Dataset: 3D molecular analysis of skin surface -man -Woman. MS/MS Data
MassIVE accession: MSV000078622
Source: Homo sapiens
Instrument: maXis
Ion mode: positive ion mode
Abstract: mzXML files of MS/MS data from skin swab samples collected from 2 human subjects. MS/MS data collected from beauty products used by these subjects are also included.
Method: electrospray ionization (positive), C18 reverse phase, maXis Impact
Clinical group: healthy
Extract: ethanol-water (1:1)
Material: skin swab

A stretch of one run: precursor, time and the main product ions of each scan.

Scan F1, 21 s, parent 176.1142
78.0714 16
109.0973 16
110.0096 16
113.0749 16
120.0648 16
130.0574 19
132.0509 16
155.0297 30
159.0756 100
160.0738 16

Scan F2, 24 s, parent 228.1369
120.0792 100
121.0829 34
144.9951 32
167.0679 54
167.0872 37
167.1142 31
181.0968 34
183.1379 37
184.0655 40
207.0540 32

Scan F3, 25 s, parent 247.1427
118.0864 100
134.0688 59
143.1179 75
157.0847 67
160.0592 67
172.1113 56
173.9830 62
179.1606 66
184.1065 62
230.1031 95

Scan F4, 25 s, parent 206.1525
131.0444 46
133.0981 38
142.1221 43
146.0684 41
148.9883 45
157.9713 44
167.0810 42
183.0708 40
188.1286 100
189.1355 44

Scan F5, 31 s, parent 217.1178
110.9783 44
132.1019 100
172.0399 39
173.1295 63
174.9873 61
176.1205 63
177.9455 43
186.0936 39
191.9872 39
215.1364 71

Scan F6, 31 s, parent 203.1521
102.0621 56
109.0371 62
122.0684 56
129.0564 55
148.8596 59
157.1371 60
162.0520 62
186.0801 66
188.1279 100
189.1986 67

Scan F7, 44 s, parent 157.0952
88.0196 61
97.0625 59
109.1016 100
110.0757 54
111.0580 66
112.0248 63
113.9646 43
115.0934 56
155.0313 86
155.0710 75

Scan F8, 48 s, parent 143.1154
112.0332 82
118.0671 52
125.1037 100
127.0746 58
128.0771 94
141.0897 60

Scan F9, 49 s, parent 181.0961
91.0303 88
109.1015 84
136.0717 81
137.0834 82
141.9559 100
147.0017 90
148.0546 88
156.0837 79
159.9740 84
179.1235 73

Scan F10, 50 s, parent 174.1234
97.0684 63
111.0118 72
115.0421 59
128.9863 51
130.0077 49
141.0944 46
155.0660 54
155.1131 67
158.1140 100
158.9608 58

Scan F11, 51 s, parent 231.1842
103.0779 72
112.0311 56
125.0592 53
173.0683 58
183.1125 100
184.1244 47
196.1401 72
201.1635 47
216.0500 49
229.1243 49

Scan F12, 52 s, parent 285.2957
176.9673 85
177.1129 92
191.2022 96
215.2084 100
227.0535 96
231.0139 88
237.0325 77
242.0592 88
243.2375 79
269.2130 79

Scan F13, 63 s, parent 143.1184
82.0274 59
94.1264 38
98.0610 69
107.0863 58
119.0183 75
125.0969 100
126.1006 62
127.0791 54

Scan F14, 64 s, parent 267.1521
146.0540 79
170.0641 95
173.1022 100
174.9926 81
188.0752 89
205.0974 75
207.1288 72
231.0411 89
247.2104 88
265.2528 91

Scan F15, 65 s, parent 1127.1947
82.9166 47
129.0519 55
188.0720 100
205.0575 51
205.0971 94
206.1018 54
821.0358 52
856.4911 61
921.4585 49
922.0003 54

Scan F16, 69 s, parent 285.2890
114.0899 78
164.9860 84
192.9727 78
211.1029 100
225.1054 78
239.0619 84
247.2423 94
257.0786 78
265.2537 88
283.1836 90

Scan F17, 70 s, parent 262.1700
118.0627 55
132.1052 79
139.0710 55
165.1369 52
198.1100 57
228.1312 60
244.0384 65
244.1239 100
245.1091 65
246.1352 71

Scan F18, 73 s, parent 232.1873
100.9513 67
128.9479 75
128.9864 72
138.0591 100
144.0670 69
162.9704 73
184.1131 70
193.9860 94
226.9366 75
230.2131 69

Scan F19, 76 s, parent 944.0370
178.0889 80
337.9697 76
391.0078 100
512.8769 76
619.9925 71
708.9936 82
719.1347 69
799.1219 78
800.5402 71
940.7386 80

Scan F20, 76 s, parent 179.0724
109.1015 100
121.1423 98
135.0430 43
139.9573 67
141.9609 19
159.0187 63
177.1315 80

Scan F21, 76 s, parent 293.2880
102.0902 31
116.1054 32
123.0444 32
160.1332 100
215.1850 34
238.1337 35
252.1031 36
275.1952 33
275.2744 38
291.2221 65

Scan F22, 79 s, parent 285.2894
105.0124 64
137.1371 86
146.9573 86
195.1769 88
225.1145 79
225.2250 84
227.0955 95
237.0080 95
241.2116 100
283.1721 75

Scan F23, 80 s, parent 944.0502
183.0681 62
226.1218 88
612.0351 76
656.0912 83
658.8723 59
728.4127 100
742.5202 88
767.4706 74
774.8151 76
819.9924 88

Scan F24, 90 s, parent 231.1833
100.9732 76
132.9810 63
143.9475 64
144.9928 73
147.9310 76
185.8574 87
186.0446 63
189.9520 67
229.0204 100
229.0721 59

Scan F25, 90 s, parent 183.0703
97.9693 96
116.9754 65
121.1050 51
125.0613 47
135.0891 52
141.9594 100
143.9332 45
167.1049 57
181.0835 92
181.1238 42

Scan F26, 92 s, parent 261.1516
76.0086 13
92.0242 81
132.1082 70
144.0766 38
164.9785 100
169.8631 13
174.9979 83
198.1127 81
205.0946 70
259.1090 45

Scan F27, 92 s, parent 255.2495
123.0378 40
132.1014 49
151.0970 46
154.1307 33
195.0630 36
195.0952 44
219.0145 35
239.1526 100
253.0995 35
253.1723 36

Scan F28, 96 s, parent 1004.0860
217.0573 45
229.8085 44
297.0925 25
297.1508 43
404.8778 31
669.6483 26
731.8648 26
913.0142 38
943.3829 32
943.9993 100

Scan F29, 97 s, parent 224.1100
111.1187 71
113.9666 39
136.0739 75
154.9865 57
159.9887 91
177.1154 73
177.9852 73
193.0777 71
209.0146 48
209.1354 100

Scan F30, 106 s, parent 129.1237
111.1167 90
112.9746 69
123.6721 100

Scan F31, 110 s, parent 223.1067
130.9625 53
144.0456 59
162.1204 65
180.0596 53
181.9785 59
182.9740 63
183.9925 57
194.0747 58
221.0733 100
221.1460 56

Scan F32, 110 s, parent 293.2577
92.9006 37
139.0375 47
144.1053 30
160.1348 100
161.1382 44
163.0415 33
179.0683 31
207.0057 36
242.2574 33
273.1390 31

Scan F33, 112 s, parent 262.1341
98.1004 100
104.0520 95
128.9908 67
149.0928 82
170.0108 80
174.9925 67
205.0261 95
214.1411 91
221.9843 65
244.1193 75

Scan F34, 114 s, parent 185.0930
100.0495 33
119.0008 31
125.0190 44
141.9605 36
151.0743 36
152.9691 40
165.0882 33
169.0805 46
183.0654 32
183.0999 100

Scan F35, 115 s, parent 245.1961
97.1036 100
135.0498 71
172.9268 71
186.0067 77
203.0986 66
210.9818 65
222.0198 74
227.1733 65
233.1268 63
243.2339 71

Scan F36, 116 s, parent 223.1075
84.9053 96
105.0735 93
136.0739 77
141.9323 93
141.9773 55
143.9618 52
150.0833 11
179.0514 100
201.9968 70
221.0837 87

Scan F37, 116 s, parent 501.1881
115.0825 98
241.0815 80
266.2982 73
279.9260 86
283.1449 67
297.1335 100
299.1541 67
408.9804 92
411.2333 78
499.2403 78

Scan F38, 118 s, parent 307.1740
133.0247 45
164.9017 54
219.0203 93
219.0439 55
220.0346 47
223.1005 48
262.1127 46
288.1431 53
291.0930 53
305.1582 100

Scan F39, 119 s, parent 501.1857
185.1636 75
228.2214 79
265.1436 88
308.2334 88
361.1011 100
366.1064 77
379.0782 84
426.0422 79
491.7454 91
499.2095 79

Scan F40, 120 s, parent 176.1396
112.0289 100
115.0869 37
128.0343 31
129.8353 41
146.0444 39
149.0126 33
158.0089 50
158.1171 39
159.0136 37
159.0764 37

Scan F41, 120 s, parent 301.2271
137.0597 100
152.0622 34
237.0723 31
244.9969 28
253.1215 27
255.0788 35
268.0760 50
283.1757 42
283.2959 30
284.1848 34

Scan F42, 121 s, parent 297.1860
95.0321 43
119.0551 43
139.0358 33
209.0779 42
221.2228 33
259.0703 37
268.0746 41
279.2406 41
281.0526 34
283.1785 100

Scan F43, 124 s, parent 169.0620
111.0078 79
121.0370 50
127.0295 44
141.0539 50
144.0981 45
147.1887 41
149.9686 100
151.0453 52
151.0913 42
167.1117 53

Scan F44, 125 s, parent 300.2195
95.0844 42
137.0577 100
179.0672 38
188.0094 55
253.0832 48
257.2456 68
259.0573 52
267.2016 40
268.0620 67
283.1777 99

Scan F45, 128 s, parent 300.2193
90.1118 24
111.8606 22
133.0847 21
137.0606 59
150.9723 24
177.1151 30
195.1267 24
251.0994 21
251.1326 24
283.1696 100

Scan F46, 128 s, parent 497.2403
89.0270 38
133.0538 86
185.0808 100
191.1582 38
205.1602 38
209.0738 70
219.0735 40
297.1237 40
311.1275 44
399.1047 38

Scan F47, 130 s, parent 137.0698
93.0369 68
94.0358 42
97.9803 100
121.0439 85
131.0013 45

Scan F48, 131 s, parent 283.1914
97.0644 62
123.0840 66
166.9729 59
196.1156 55
198.0761 57
223.1003 68
248.2439 62
260.0642 70
263.2318 64
281.1373 100

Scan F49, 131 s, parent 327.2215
96.9938 92
105.9975 82
147.0079 75
154.0638 84
177.1154 82
213.0968 82
239.1480 75
248.0621 84
285.2149 100
325.1314 82

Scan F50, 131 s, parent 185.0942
116.9926 67
120.9123 72
123.0465 54
125.1013 51
140.1079 56
141.9571 100
145.1055 56
146.8390 56
147.0320 66
183.0612 58

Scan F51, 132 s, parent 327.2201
110.0721 56
125.0611 54
155.9790 60
161.9757 58
219.1348 61
230.1583 58
249.1255 58
267.1625 74
325.1239 100
325.2244 67

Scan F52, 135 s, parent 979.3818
194.0636 13
197.9978 16
501.1568 100
501.2080 18
502.1718 24
588.2500 14
600.6078 21
744.1589 17
758.1817 16
826.1301 14

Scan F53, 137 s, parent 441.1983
128.9729 64
181.0839 80
223.0948 62
244.1320 62
275.1063 55
345.1196 65
353.2037 77
380.1953 66
426.1823 82
439.2511 100

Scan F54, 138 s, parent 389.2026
77.0672 90
123.0489 81
182.0788 93
184.0363 83
199.1394 76
229.0884 88
260.1000 78
303.1677 83
325.6670 100
341.3001 93

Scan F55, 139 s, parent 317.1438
185.0885 36
194.0575 38
195.0618 44
197.0823 72
209.0840 100
210.0820 37
227.0926 32
251.0916 56
263.0921 51
281.1018 56

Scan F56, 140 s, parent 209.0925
95.0496 57
98.9716 54
124.0996 65
135.0245 59
151.0945 56
157.0997 72
160.1348 93
168.8762 68
180.0889 85
190.1304 100

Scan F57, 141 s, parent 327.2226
133.0867 100
167.1092 53
169.8758 63
185.1553 52
196.9880 54
239.1603 60
243.1252 56
259.0603 65
285.2753 55
325.1620 79

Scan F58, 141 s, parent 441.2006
158.9433 78
182.0785 89
185.0416 85
263.0897 91
288.1429 73
309.1457 78
313.0982 100
341.1744 95
392.9419 82
409.2421 89

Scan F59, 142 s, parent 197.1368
110.1015 69
125.0212 52
149.0344 55
151.1090 63
154.1305 45
155.0759 100
155.9866 44
167.0706 43
180.1021 43
195.0699 65

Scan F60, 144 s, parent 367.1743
207.1459 47
209.0809 46
251.0866 39
251.9356 39
296.6742 38
320.1131 41
353.1659 51
357.6718 40
365.1411 62
367.1767 100

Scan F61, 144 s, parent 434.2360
102.9809 91
165.0883 83
223.0440 85
224.0319 89
251.1295 89
302.1771 83
358.1876 100
359.2127 91
368.1273 83
391.8502 94

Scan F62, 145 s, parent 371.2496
91.0740 74
133.0865 82
159.0588 75
161.0654 77
177.1208 97
226.1397 77
342.1016 84
351.1753 84
358.7527 90
369.1343 100

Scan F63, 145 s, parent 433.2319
149.0539 83
209.0717 75
267.1109 86
281.0994 81
327.1946 86
333.1575 78
343.1625 100
404.0654 92
415.1996 78
418.0414 90

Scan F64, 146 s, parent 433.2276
167.0681 82
191.1772 97
193.0778 78
207.0627 83
291.1879 85
303.0880 98
325.0346 90
329.0401 100
367.9706 80
385.0505 95

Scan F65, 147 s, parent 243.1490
98.9339 48
126.9601 39
127.0723 46
132.1035 100
141.0635 40
167.1031 40
178.0276 44
197.1307 44
222.0850 43
241.1423 57

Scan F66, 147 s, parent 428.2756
190.0644 13
225.0128 13
239.0957 13
241.1351 16
243.1259 12
363.0625 13
364.1136 11
370.9389 11
411.2218 100
412.2232 22

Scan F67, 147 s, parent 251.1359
130.0416 38
142.0864 39
151.0577 43
178.0861 37
185.0119 37
190.0315 47
195.0628 41
205.0346 54
226.0199 57
249.1155 100

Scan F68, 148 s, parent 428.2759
222.1383 13
241.1406 13
261.1404 18
298.9957 12
323.1730 12
368.1995 15
402.4426 15
411.2215 100
412.2254 16
413.2396 15

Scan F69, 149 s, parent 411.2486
121.0568 43
223.1360 39
263.1284 36
286.1129 52
287.1540 42
317.1112 45
318.1184 39
333.0883 36
373.1479 37
409.1835 100

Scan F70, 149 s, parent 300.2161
115.0718 63
179.1019 60
209.1152 60
210.0718 58
243.1344 80
250.1665 69
257.2561 100
272.1299 63
283.2521 57
298.1635 61

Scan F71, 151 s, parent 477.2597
138.1292 82
155.0486 94
201.1298 74
311.1015 83
320.2057 100
391.6651 78
414.6913 89
415.2507 77
447.7034 83
459.2471 77

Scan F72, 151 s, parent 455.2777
99.0805 72
125.0302 83
133.0936 69
134.0918 68
135.0476 93
137.0624 69
174.0592 72
206.8281 83
239.1512 66
453.2209 100

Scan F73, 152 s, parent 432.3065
133.0848 11
177.1131 10
211.1002 6
221.1335 9
371.2263 13
401.6651 7
406.1165 7
415.2546 100
416.2555 34
417.2614 8

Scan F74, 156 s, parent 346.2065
107.0528 100
130.0531 54
175.0847 55
193.0668 54
241.0848 58
257.0660 57
322.1351 57
326.0866 67
329.0957 61
338.1486 64

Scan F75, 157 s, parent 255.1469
98.9855 40
139.1815 29
147.1360 29
184.0281 33
195.0984 100
202.1244 42
219.2240 39
225.1564 30
239.0991 36
253.1483 42

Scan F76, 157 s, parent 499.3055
100.0456 35
137.0592 58
147.0370 35
155.0672 47
177.7996 38
239.1268 34
271.0986 100
282.0681 38
455.2479 58
497.2555 42

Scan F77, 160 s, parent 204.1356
132.0981 15
134.0827 16
157.0848 16
158.1191 100
159.1193 18
163.0568 16
186.1091 29
187.0941 14
188.0699 16
202.1823 18

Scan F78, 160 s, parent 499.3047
137.0602 82
191.1084 80
215.1209 64
243.1221 82
271.0952 78
271.1168 96
287.1443 100
411.2823 69
421.2500 63
497.2479 70

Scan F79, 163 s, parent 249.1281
103.0537 87
116.0604 96
119.0444 93
158.0691 100
173.0598 89
176.0792 94
184.0524 96
186.1100 91
187.0805 87
191.0972 96

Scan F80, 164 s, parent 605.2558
178.0941 79
211.0798 94
249.1328 95
323.1753 77
350.1058 92
468.1433 100
485.9769 77
529.1107 91
588.3539 88
598.4881 80

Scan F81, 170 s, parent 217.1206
81.9266 31
103.0557 29
111.0466 36
129.0927 38
156.0713 34
173.0792 100
174.0777 39
174.9979 33
189.0756 32
199.1056 31

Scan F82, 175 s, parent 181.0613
108.0191 52
121.1007 77
140.8628 59
145.0552 97
159.9662 59
160.0417 100
179.2140 31

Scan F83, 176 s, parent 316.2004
107.0676 44
133.0860 100
183.1048 38
197.1089 46
207.1583 41
219.1237 42
241.1314 39
251.1526 37
263.1491 42
279.1386 37

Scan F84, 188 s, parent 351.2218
133.0832 100
177.1136 65
210.1192 63
221.1339 72
243.1481 63
310.0887 72
340.2079 88
340.7085 78
349.1088 77
349.1818 55

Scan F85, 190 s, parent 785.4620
180.0514 92
201.1126 81
221.1370 81
267.1304 86
268.1624 89
399.1560 100
408.1922 89
501.2123 87
723.4433 81
782.1387 81

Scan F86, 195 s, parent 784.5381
171.0816 49
183.1571 48
238.9575 39
266.0193 40
283.8422 43
545.2866 52
767.4663 100
768.4711 46
777.5488 44
780.7651 45

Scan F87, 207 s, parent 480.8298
133.0866 55
155.0956 70
199.1261 80
254.1496 83
276.1485 59
309.1894 72
464.5613 76
465.2220 67
472.2816 100
472.7853 65

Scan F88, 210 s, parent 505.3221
232.1344 16
298.1650 21
431.2048 15
437.2371 19
494.2958 15
494.8086 18
502.8037 21
503.2665 100
503.3068 22
503.5935 40

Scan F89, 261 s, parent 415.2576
115.0612 65
121.1027 64
125.0946 61
200.9206 65
207.0684 65
227.0683 61
227.1207 100
229.1331 64
346.6734 69
384.1472 76

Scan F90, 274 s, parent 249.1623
151.0724 46
173.0917 41
175.1215 48
176.1184 41
191.0783 46
206.0875 54
217.1191 100
229.1965 53
230.1372 50
236.1019 46

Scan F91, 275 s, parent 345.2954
80.8743 28
115.0441 33
208.0433 37
226.2164 100
230.0951 30
268.1722 43
287.1642 26
287.2059 45
293.1336 31
299.2675 27

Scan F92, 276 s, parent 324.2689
109.1015 81
122.1079 84
135.0776 100
207.1372 81
241.0754 100
268.2732 75
285.2879 84
291.1879 77
322.2155 84
322.6745 91

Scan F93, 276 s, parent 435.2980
146.0948 24
202.9511 21
271.0575 21
344.2212 22
377.1702 22
386.6634 24
416.2548 32
433.1364 30
433.2132 27
433.2515 100

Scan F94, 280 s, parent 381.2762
110.1015 69
137.0950 100
168.1786 64
207.0972 63
279.2340 55
336.1682 60
357.2728 69
362.2250 73
362.3083 60
379.2146 81

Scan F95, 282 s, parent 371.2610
83.0398 91
107.0513 89
193.1636 89
203.1838 87
210.0258 89
254.0977 91
261.1085 94
320.1736 100
353.1975 85
360.3830 89

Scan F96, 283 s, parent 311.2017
108.9954 82
175.1056 79
204.0497 77
205.1485 77
211.1722 81
213.0329 100
246.1600 85
276.1299 79
302.0938 77
309.1667 82

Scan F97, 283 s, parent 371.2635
91.0549 83
113.0760 94
219.0702 84
225.1104 100
240.1615 87
263.1478 81
339.6653 83
345.3408 97
363.7757 84
369.2543 83

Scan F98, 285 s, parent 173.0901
100.0773 53
103.8713 100
110.9739 51
116.9774 86
127.1125 63
130.0415 67
131.9982 65
155.0261 81
171.0631 63

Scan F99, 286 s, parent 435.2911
102.0680 95
148.1925 43
160.9971 44
179.0673 44
191.1056 48
295.1711 46
400.2419 60
417.2439 45
433.2504 100
433.7329 52

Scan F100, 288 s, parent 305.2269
107.0842 65
151.0118 38
163.1151 54
167.0784 43
172.0381 43
240.8931 43
245.0792 100
252.8808 44
263.0090 58
303.1964 59
